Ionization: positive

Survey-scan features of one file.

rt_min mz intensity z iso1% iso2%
16.24 692.719 3.4e1 - - -
16.24 484.493 3.2e1 - - -
16.24 413.277 2.6e1 - - -
16.24 711.680 1.5e1 - - -
16.24 124.086 1.1e1 - - -
16.24 101.014 1.1e1 - - -
16.25 610.632 6.1e1 - - -
16.25 623.630 4.8e1 - - -
16.25 609.615 4.5e1 - - -
16.25 572.511 3.7e1 - - -
16.25 617.591 3.7e1 - - -
16.25 601.543 3.5e1 - - -
16.25 482.458 3.2e1 - - -
16.26 643.603 2.4e1 - - -
16.27 619.601 5.8e1 - - -
16.27 720.750 2.5e1 - - -
16.27 186.988 2.1e1 - - -
16.27 371.287 1.8e1 - - -
16.27 170.097 1.3e1 - - -
16.28 607.608 5.0e1 - - -
16.28 546.501 4.3e1 - - -
16.28 584.621 2.7e1 - - -
16.28 746.573 1.2e1 - - -
16.29 676.669 5.3e1 - - -
16.29 532.480 3.5e1 - - -
16.29 498.504 3.2e1 - - -
16.29 583.600 3.0e1 - - -
16.29 559.500 2.3e1 - - -
16.29 633.165 2.0e1 - - -
16.29 102.128 1.8e1 - - -
16.29 699.641 1.8e1 - - -
16.29 541.451 1.7e1 - - -
16.29 129.990 9.1e0 - - -
16.30 630.605 6.0e1 - - -
16.30 524.519 5.3e1 - - -
16.30 555.573 3.5e1 - - -
16.30 572.525 3.0e1 - - -
16.30 661.658 3.0e1 - - -
16.30 663.668 2.8e1 - - -
16.30 523.500 2.5e1 - - -
16.30 471.353 1.0e1 - - -
16.30 549.529 3.7e1 - - -
16.30 534.515 3.6e1 - - -
16.30 573.501 3.1e1 - - -
16.30 611.633 3.0e1 - - -
16.30 571.502 2.6e1 - - -
16.30 531.469 2.0e1 - - -
16.30 100.012 1.9e1 - - -
16.30 500.523 1.7e1 - - -
16.30 795.548 1.2e1 - - -
16.30 755.715 1.1e1 - - -
16.31 538.532 6.2e1 - - -
16.31 605.586 5.7e1 - - -
16.31 565.556 4.8e1 - - -
16.31 512.517 4.3e1 - - -
16.31 510.501 4.3e1 - - -
16.31 627.563 2.8e1 - - -
16.32 664.680 5.0e1 - - -
16.32 658.627 5.0e1 - - -
16.32 146.984 4.4e1 - - -
16.32 563.536 4.2e1 - - -
16.32 512.529 3.8e1 - - -
16.32 631.597 3.6e1 - - -
16.32 693.695 2.8e1 - - -
16.32 506.478 2.4e1 - - -
16.32 217.108 2.1e1 - - -
16.32 712.682 2.1e1 - - -
16.32 744.701 1.8e1 - - -
16.32 705.542 1.8e1 - - -
16.32 355.303 1.5e1 - - -
16.32 142.988 1.0e1 - - -
16.33 540.549 5.5e1 - - -
16.33 639.675 3.4e1 - - -
16.33 655.627 2.8e1 - - -
16.33 487.379 2.5e1 - - -
16.33 587.537 2.5e1 - - -
16.33 625.655 2.4e1 - - -
16.33 611.646 2.3e1 - - -
16.33 443.346 2.2e1 - - -
16.33 105.959 1.8e1 - - -
16.33 245.885 1.4e1 - - -
16.33 410.353 1.1e1 - - -
16.34 574.542 5.5e1 - - -
16.34 591.566 5.1e1 - - -
16.34 684.641 3.5e1 - - -
16.34 680.610 2.1e1 - - -
16.34 449.374 1.2e1 - - -
16.34 512.422 1.2e1 - - -
16.35 520.488 3.5e1 - - -
16.35 545.475 2.4e1 - - -
16.35 102.094 1.6e1 - - -
16.35 616.590 6.1e1 - - -
16.35 664.688 5.4e1 - - -
16.35 700.676 3.3e1 - - -
16.35 541.571 2.7e1 - - -
16.35 380.343 2.3e1 - - -
16.35 141.002 2.2e1 - - -
16.35 507.468 1.9e1 - - -
16.36 550.538 5.0e1 - - -
16.36 686.665 3.4e1 1 59 -
